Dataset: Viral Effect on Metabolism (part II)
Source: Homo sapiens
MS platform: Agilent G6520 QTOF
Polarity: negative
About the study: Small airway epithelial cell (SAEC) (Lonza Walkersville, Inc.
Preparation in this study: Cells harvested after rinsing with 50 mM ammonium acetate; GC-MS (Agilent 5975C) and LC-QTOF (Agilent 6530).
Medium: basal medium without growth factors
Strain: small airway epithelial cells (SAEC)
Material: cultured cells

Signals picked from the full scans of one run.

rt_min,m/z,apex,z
9.33,891.140,1.3e3,-
9.33,635.069,1.1e3,-
9.35,1137.246,2.2e3,-
9.35,1033.305,1.7e3,1
9.35,251.070,1.1e3,-
9.36,773.225,2.7e3,-
9.36,831.183,2.3e3,1
9.36,241.092,1.6e3,-
9.36,579.169,1.3e3,-
9.36,399.031,1.0e3,-
9.38,341.076,3.0e3,-
9.38,118.970,2.2e3,-
9.38,492.904,1.4e3,-
9.38,470.253,1.1e3,-
9.40,260.075,2.7e3,-
9.40,629.061,2.2e3,-
9.40,515.146,1.1e3,-
9.40,431.110,9.9e2,-
9.41,136.007,3.2e3,-
9.41,257.055,2.6e3,-
9.41,435.001,1.2e3,-
9.41,347.089,1.0e3,-
9.43,734.997,2.0e3,-
9.43,379.048,1.9e3,-
9.43,119.135,1.5e3,-
9.43,514.148,1.4e3,-
9.43,1108.005,1.0e3,-
9.45,435.007,1.3e3,-
9.45,1110.996,1.3e3,-
9.45,579.159,1.2e3,-
9.45,937.119,1.1e3,-
9.45,619.082,1.1e3,-
9.45,399.037,1.1e3,-
9.45,390.825,1.0e3,-
9.46,321.092,2.7e3,-
9.46,734.004,1.6e3,-
9.46,1079.288,1.5e3,-
9.48,368.981,1.9e3,-
9.48,1192.211,1.6e3,-
9.48,322.075,1.6e3,-
9.48,474.111,1.1e3,-
9.48,189.006,1.0e3,-
9.48,1048.048,1.0e3,-
9.50,571.103,2.7e3,1
9.50,411.968,2.5e3,-
9.50,113.035,1.6e3,-
9.50,391.127,1.2e3,-
9.50,187.164,1.1e3,-
9.50,250.041,1.1e3,-
9.50,459.052,1.1e3,-
9.51,934.127,3.3e3,-
9.51,932.130,2.6e3,-
9.51,577.108,1.4e3,-
9.51,1053.036,1.4e3,-
9.51,296.207,1.1e3,-
9.53,1168.953,1.3e3,-
9.53,1105.006,1.1e3,-
9.55,631.058,2.0e3,-
9.55,618.085,1.8e3,-
9.55,746.975,1.2e3,-
9.55,329.089,1.0e3,-
9.56,848.916,3.0e3,-
9.56,732.004,2.5e3,-
9.56,1195.203,2.5e3,-
9.56,789.964,1.8e3,-
9.56,214.042,1.8e3,-
9.56,990.088,1.6e3,-
9.56,457.149,1.4e3,-
9.56,731.234,1.1e3,-
9.56,137.032,1.0e3,-
9.58,1107.001,2.4e3,-
9.58,792.955,2.2e3,-
9.58,1047.045,2.1e3,-
9.58,209.077,2.0e3,-
9.58,313.021,1.8e3,-
9.58,416.957,1.5e3,-
9.58,1138.248,1.3e3,-
9.58,270.976,1.2e3,-
9.58,648.193,1.1e3,-
9.58,189.044,1.1e3,-
9.58,154.878,1.0e3,-
9.58,323.092,9.9e2,-
9.60,1134.252,2.7e3,-
9.60,1136.250,2.5e3,-
9.60,148.983,2.5e3,-
9.60,992.085,2.3e3,-
9.60,432.947,1.7e3,-
9.60,677.038,1.7e3,-
9.60,217.066,1.0e3,-
9.60,585.076,9.9e2,-
9.65,586.986,3.4e3,-
9.65,519.291,3.3e3,-
9.65,341.165,2.7e3,-
9.65,321.174,2.6e3,-
9.65,270.867,2.5e3,-
9.65,419.191,2.5e3,-
9.65,176.091,2.5e3,-
9.65,644.957,2.0e3,-
9.65,965.074,2.0e3,-
9.65,313.102,2.0e3,-
